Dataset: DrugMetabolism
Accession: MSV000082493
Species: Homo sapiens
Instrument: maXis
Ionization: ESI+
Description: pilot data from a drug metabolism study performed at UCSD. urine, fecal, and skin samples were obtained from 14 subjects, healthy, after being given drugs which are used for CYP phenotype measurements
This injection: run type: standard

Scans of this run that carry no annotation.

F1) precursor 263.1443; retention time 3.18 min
-----
98.983, 5.5
134.974, 7.9
138.979, 5.5
145.000, 10.7
158.052, 17.5
172.991, 7.9
177.030, 8.2
181.017, 12.7
200.097, 100.0
200.837, 9.3
201.092, 15.5
205.021, 11.0
215.034, 5.5
221.096, 8.9
223.035, 26.5
241.089, 22.7
247.890, 10.0
259.081, 9.6
261.032, 6.9
-----

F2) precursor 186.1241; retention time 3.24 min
-----
85.098, 3.5
93.033, 5.2
127.092, 8.3
145.102, 12.9
163.113, 100.0
164.115, 8.3
181.124, 49.9
182.124, 9.5
-----

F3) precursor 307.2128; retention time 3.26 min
-----
112.049, 7.9
121.018, 9.5
144.986, 8.9
152.111, 6.2
153.010, 15.7
162.998, 11.1
171.010, 13.1
177.031, 5.6
186.830, 5.9
198.954, 7.9
223.119, 28.5
225.043, 6.2
230.063, 8.2
239.137, 7.2
240.984, 9.8
241.117, 6.9
246.209, 5.2
249.890, 6.9
259.924, 7.2
265.054, 6.9
265.077, 5.2
283.050, 5.6
284.020, 6.2
294.979, 8.2
305.203, 6.9
305.240, 6.2
307.212, 100.0
-----

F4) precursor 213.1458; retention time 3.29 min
-----
83.018, 6.6
83.033, 5.2
132.967, 9.4
134.950, 5.8
139.107, 4.7
145.096, 6.9
158.023, 11.0
158.065, 6.6
160.959, 6.1
161.991, 6.9
167.075, 5.5
169.084, 5.5
188.957, 11.9
189.093, 10.2
190.968, 6.9
196.995, 7.5
201.099, 5.5
202.065, 5.8
213.146, 100.0
-----

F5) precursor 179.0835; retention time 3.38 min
-----
155.977, 4.4
179.084, 100.0
-----

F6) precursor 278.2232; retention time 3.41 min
-----
91.050, 9.6
105.068, 8.8
117.068, 20.9
129.067, 5.0
155.084, 7.5
178.077, 8.9
179.084, 6.3
191.085, 28.1
192.090, 5.8
193.099, 3.3
203.085, 5.9
204.092, 4.3
205.100, 8.9
217.100, 3.1
218.108, 12.3
233.132, 100.0
234.136, 17.3
-----

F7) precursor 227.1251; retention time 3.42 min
-----
159.967, 6.3
181.953, 18.3
191.025, 6.6
211.133, 5.7
227.127, 100.0
-----

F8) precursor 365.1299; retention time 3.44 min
-----
80.944, 42.9
211.004, 57.2
232.920, 66.7
255.040, 71.5
262.115, 52.4
280.939, 40.5
284.001, 45.2
287.986, 38.1
292.861, 69.1
297.014, 45.2
300.019, 71.5
303.084, 73.8
306.348, 73.8
309.060, 62.0
313.337, 100.0
314.951, 40.5
319.947, 40.5
320.340, 47.6
326.012, 40.5
331.840, 81.0
335.341, 45.2
343.809, 59.5
349.839, 76.2
363.207, 42.9
-----

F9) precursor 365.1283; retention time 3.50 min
-----
80.947, 6.9
144.996, 7.3
208.902, 7.5
222.019, 3.4
224.937, 4.3
234.029, 3.4
262.073, 3.4
265.109, 3.9
277.028, 3.4
278.148, 3.4
293.127, 6.2
298.950, 3.4
305.166, 3.7
318.701, 5.2
320.148, 4.7
346.049, 6.9
363.106, 4.1
365.133, 100.0
-----

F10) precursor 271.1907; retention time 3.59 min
-----
168.948, 7.1
187.939, 5.2
193.001, 4.9
232.929, 6.1
271.190, 100.0
-----

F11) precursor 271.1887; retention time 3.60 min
-----
169.940, 3.2
215.086, 4.7
219.117, 5.0
249.099, 3.0
271.187, 100.0
-----

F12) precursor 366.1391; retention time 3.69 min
-----
197.072, 10.2
237.013, 14.5
240.869, 22.0
262.978, 9.7
293.975, 12.9
306.232, 9.1
308.862, 11.8
319.201, 11.8
331.167, 11.3
362.878, 9.7
366.140, 100.0
-----

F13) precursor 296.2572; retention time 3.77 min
-----
100.042, 9.4
149.016, 5.8
196.063, 7.3
201.922, 8.5
239.100, 9.1
243.901, 10.3
246.169, 6.7
263.027, 7.0
296.259, 100.0
-----

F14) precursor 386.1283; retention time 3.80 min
-----
155.971, 7.3
229.105, 32.8
230.114, 15.8
250.968, 5.1
286.887, 4.1
293.081, 4.9
305.136, 7.1
305.915, 4.1
307.051, 5.6
315.851, 5.4
320.346, 9.2
386.130, 100.0
-----

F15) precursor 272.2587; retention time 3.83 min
-----
86.057, 5.9
98.989, 4.9
100.068, 6.6
118.083, 13.0
141.953, 4.6
183.051, 4.2
197.050, 5.9
212.236, 5.9
240.930, 5.4
254.222, 12.7
254.249, 100.0
255.252, 30.3
256.236, 5.4
256.262, 4.4
270.082, 6.1
270.281, 5.1
272.261, 88.0
-----

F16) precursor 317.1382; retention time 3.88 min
-----
149.059, 100.0
150.065, 20.8
159.023, 7.9
165.125, 7.0
177.028, 13.7
204.935, 5.3
214.031, 14.6
215.001, 11.4
215.050, 4.7
221.125, 5.3
234.964, 6.1
237.975, 7.3
255.122, 4.7
268.906, 7.9
274.022, 5.0
283.294, 4.7
288.978, 7.3
294.940, 5.8
296.899, 5.3
315.188, 11.1
317.141, 44.7
-----

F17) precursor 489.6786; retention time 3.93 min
-----
268.097, 14.3
269.099, 3.1
314.086, 5.1
316.087, 2.8
328.102, 15.9
333.114, 23.9
334.102, 3.7
342.118, 88.7
343.120, 10.2
489.679, 100.0
-----

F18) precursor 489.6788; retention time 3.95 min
-----
268.096, 13.7
314.086, 4.8
316.085, 2.9
319.099, 2.9
328.102, 15.6
333.114, 20.2
334.103, 2.7
342.118, 85.3
343.119, 8.2
489.678, 100.0
-----

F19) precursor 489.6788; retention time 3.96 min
-----
268.096, 13.2
276.090, 3.1
328.102, 11.3
333.113, 24.5
334.100, 3.9
335.108, 3.0
342.118, 86.6
343.121, 7.1
344.119, 2.7
388.112, 2.6
489.678, 100.0
-----

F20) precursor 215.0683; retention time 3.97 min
-----
84.956, 9.1
121.006, 14.2
133.984, 13.2
168.980, 7.3
200.899, 7.8
203.803, 10.0
204.002, 8.2
209.044, 9.6
212.102, 7.8
213.071, 33.8
215.070, 100.0
-----

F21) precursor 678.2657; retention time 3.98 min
-----
171.045, 4.5
317.014, 3.9
334.891, 6.6
336.079, 8.2
336.119, 100.0
337.124, 24.5
354.135, 6.1
365.007, 3.6
365.136, 11.8
408.427, 5.5
412.798, 6.6
450.917, 5.2
451.010, 5.5
499.032, 3.6
515.031, 3.6
533.061, 4.1
543.089, 7.0
572.987, 3.9
574.051, 6.1
577.015, 5.2
583.004, 3.6
586.959, 4.1
589.001, 3.9
595.016, 3.9
596.978, 4.5
599.282, 3.9
613.007, 3.6
615.194, 4.5
616.032, 4.5
622.056, 6.8
629.016, 6.4
655.061, 4.3
661.081, 4.3
-----

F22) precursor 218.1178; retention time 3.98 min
-----
85.097, 3.1
89.058, 3.9
99.072, 3.9
111.112, 6.0
152.975, 3.4
153.079, 4.8
157.109, 3.7
160.075, 5.1
168.077, 3.5
189.121, 8.5
195.018, 2.3
203.897, 4.8
204.066, 4.8
204.928, 2.6
212.108, 7.8
215.068, 16.1
216.043, 3.2
218.117, 100.0
-----

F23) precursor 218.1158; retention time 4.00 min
-----
105.021, 6.7
152.997, 6.7
162.092, 5.3
170.960, 5.8
175.113, 5.0
190.083, 12.5
200.995, 5.8
203.801, 7.8
204.060, 6.7
207.158, 11.1
218.117, 100.0
-----

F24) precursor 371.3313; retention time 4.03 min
-----
114.066, 7.4
138.985, 8.6
157.033, 7.2
241.171, 5.7
250.941, 6.0
253.984, 5.3
266.218, 7.4
268.263, 100.0
268.305, 11.0
269.273, 14.4
270.244, 5.5
270.273, 5.0
281.245, 6.9
282.894, 7.7
308.991, 6.0
311.990, 4.8
313.933, 5.7
320.021, 10.0
328.989, 4.8
338.754, 7.2
339.008, 7.9
340.003, 5.7
342.188, 8.9
348.776, 5.3
348.999, 5.0
355.073, 7.9
357.988, 5.7
364.182, 6.9
369.162, 6.7
369.227, 5.0
369.286, 13.9
369.320, 9.1
371.328, 20.6
-----

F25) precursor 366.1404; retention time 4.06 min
-----
177.164, 36.2
197.978, 37.7
240.053, 47.8
240.864, 36.2
250.931, 31.9
266.966, 36.2
295.854, 42.0
300.002, 42.0
315.945, 30.4
340.775, 66.6
346.124, 39.1
360.255, 26.1
364.256, 24.6
366.141, 100.0
-----

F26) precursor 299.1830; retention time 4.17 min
-----
101.984, 2.3
107.083, 3.0
141.016, 3.0
156.983, 3.8
200.153, 2.7
223.200, 2.5
253.175, 2.7
253.219, 3.8
254.177, 2.8
257.245, 3.2
258.278, 2.7
263.246, 4.2
276.894, 2.3
296.856, 3.4
299.184, 100.0
-----

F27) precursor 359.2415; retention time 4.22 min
-----
113.059, 6.8
133.082, 6.5
154.021, 8.9
163.080, 20.0
166.997, 6.2
171.033, 6.5
187.036, 10.3
219.072, 6.5
255.186, 7.0
263.192, 6.2
264.088, 6.5
275.182, 6.2
277.025, 7.6
279.208, 6.2
297.128, 6.5
299.054, 10.0
299.076, 10.3
301.036, 6.2
301.090, 6.5
301.178, 52.1
307.135, 6.8
316.181, 7.8
324.221, 9.5
325.060, 6.8
332.913, 9.5
333.165, 11.6
334.323, 6.5
336.824, 6.8
336.973, 8.1
338.005, 11.4
341.231, 8.4
341.939, 6.8
353.084, 7.8
357.177, 14.6
357.258, 9.2
359.236, 100.0
-----

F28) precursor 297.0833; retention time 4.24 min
-----
118.091, 59.0
149.092, 41.0
198.907, 53.9
248.965, 53.9
252.013, 48.7
263.091, 64.1
266.989, 100.0
267.999, 41.0
279.089, 46.1
279.206, 43.6
279.239, 92.3
281.052, 89.7
283.025, 66.7
290.103, 48.7
-----

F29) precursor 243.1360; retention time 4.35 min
-----
121.984, 1.7
163.149, 2.3
191.115, 3.5
214.127, 3.5
243.135, 100.0
-----

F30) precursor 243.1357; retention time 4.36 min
-----
195.137, 0.8
198.151, 0.8
209.148, 1.0
243.135, 100.0
-----

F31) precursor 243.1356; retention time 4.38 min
-----
162.815, 1.7
165.127, 1.2
185.071, 0.9
197.026, 1.4
197.999, 1.3
221.023, 0.9
233.139, 1.6
236.162, 1.9
243.135, 100.0
-----

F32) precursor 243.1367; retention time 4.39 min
-----
207.077, 4.1
208.135, 4.5
211.101, 6.5
219.014, 4.3
243.135, 100.0
-----

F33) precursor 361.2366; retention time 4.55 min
-----
89.038, 5.1
137.001, 8.7
149.022, 11.1
157.101, 9.3
163.074, 19.8
164.075, 6.6
232.011, 7.5
244.117, 7.2
267.034, 5.7
301.106, 7.5
305.363, 10.2
313.950, 6.3
315.212, 6.3
320.076, 8.4
324.216, 8.4
325.203, 5.7
328.044, 8.7
335.304, 6.9
336.865, 6.3
357.710, 9.0
359.238, 10.5
359.374, 6.3
361.234, 100.0
-----

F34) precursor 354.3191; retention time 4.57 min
-----
93.033, 4.7
95.013, 8.5
97.099, 4.1
107.053, 3.2
131.087, 3.7
135.078, 4.1
147.086, 5.5
313.292, 19.7
314.295, 5.3
331.304, 100.0
332.308, 22.2
333.302, 5.1
349.313, 18.8
354.319, 67.6
-----

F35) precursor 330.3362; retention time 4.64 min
-----
76.999, 6.8
81.031, 9.2
99.114, 12.3
139.110, 12.7
149.058, 8.2
181.121, 7.9
183.142, 10.6
217.066, 5.5
265.266, 10.6
270.283, 8.6
286.923, 5.5
295.278, 7.5
315.207, 10.3
316.020, 6.2
328.276, 8.2
330.336, 100.0
-----

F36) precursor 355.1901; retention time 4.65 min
-----
75.024, 6.0
77.001, 5.0
79.015, 4.0
83.082, 4.6
95.011, 8.4
99.059, 4.0
117.057, 5.8
129.071, 5.8
131.087, 14.0
135.083, 3.5
136.050, 4.6
147.082, 11.1
153.137, 3.6
169.046, 4.6
181.193, 4.2
187.148, 5.6
211.139, 3.1
295.287, 3.3
313.292, 11.7
314.296, 8.8
319.262, 5.4
330.007, 4.4
331.302, 34.9
332.303, 19.0
333.314, 3.8
336.304, 4.4
339.255, 4.4
349.318, 9.8
350.314, 4.4
353.211, 3.6
353.274, 4.0
353.302, 5.4
355.187, 100.0
-----

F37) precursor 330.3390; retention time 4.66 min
-----
77.001, 5.0
149.058, 12.7
223.116, 6.8
231.211, 4.4
252.091, 3.9
300.068, 4.1
328.243, 4.2
328.287, 9.9
328.396, 3.5
330.337, 100.0
-----

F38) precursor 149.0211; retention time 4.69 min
-----
103.054, 4.1
105.032, 2.6
149.022, 100.0
-----

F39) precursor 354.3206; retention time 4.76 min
-----
75.023, 7.1
77.002, 16.6
79.016, 12.5
95.005, 14.2
109.050, 4.7
117.073, 8.0
131.086, 23.4
147.067, 6.8
147.082, 4.7
151.151, 8.3
161.102, 5.3
165.084, 5.0
191.019, 4.7
191.149, 11.6
197.174, 5.0
197.224, 6.8
203.171, 5.9
215.189, 10.1
245.240, 6.5
291.869, 4.7
295.278, 13.6
301.246, 6.2
313.296, 32.3
314.171, 6.2
314.294, 11.6
317.370, 5.9
321.288, 5.9
325.942, 5.9
331.303, 100.0
332.303, 37.1
333.277, 5.3
349.309, 9.5
350.323, 6.8
352.211, 8.9
352.256, 13.6
354.319, 30.3
-----

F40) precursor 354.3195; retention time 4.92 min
-----
83.088, 12.1
93.034, 10.4
99.056, 5.9
107.045, 4.5
109.096, 5.6
119.068, 4.8
121.068, 6.2
131.078, 7.6
141.961, 7.3
142.108, 7.3
145.100, 7.9
146.103, 6.2
150.103, 7.9
179.141, 7.0
189.127, 8.1
249.225, 7.9
249.250, 6.5
251.277, 7.9
285.258, 5.9
289.998, 10.7
295.287, 8.7
297.260, 5.3
301.277, 5.1
306.129, 5.6
307.294, 5.3
310.892, 4.8
313.291, 38.8
314.289, 4.5
315.299, 5.3
319.292, 13.8
331.048, 5.1
331.305, 100.0
332.309, 45.8
345.322, 5.1
349.315, 18.0
354.319, 52.8
-----
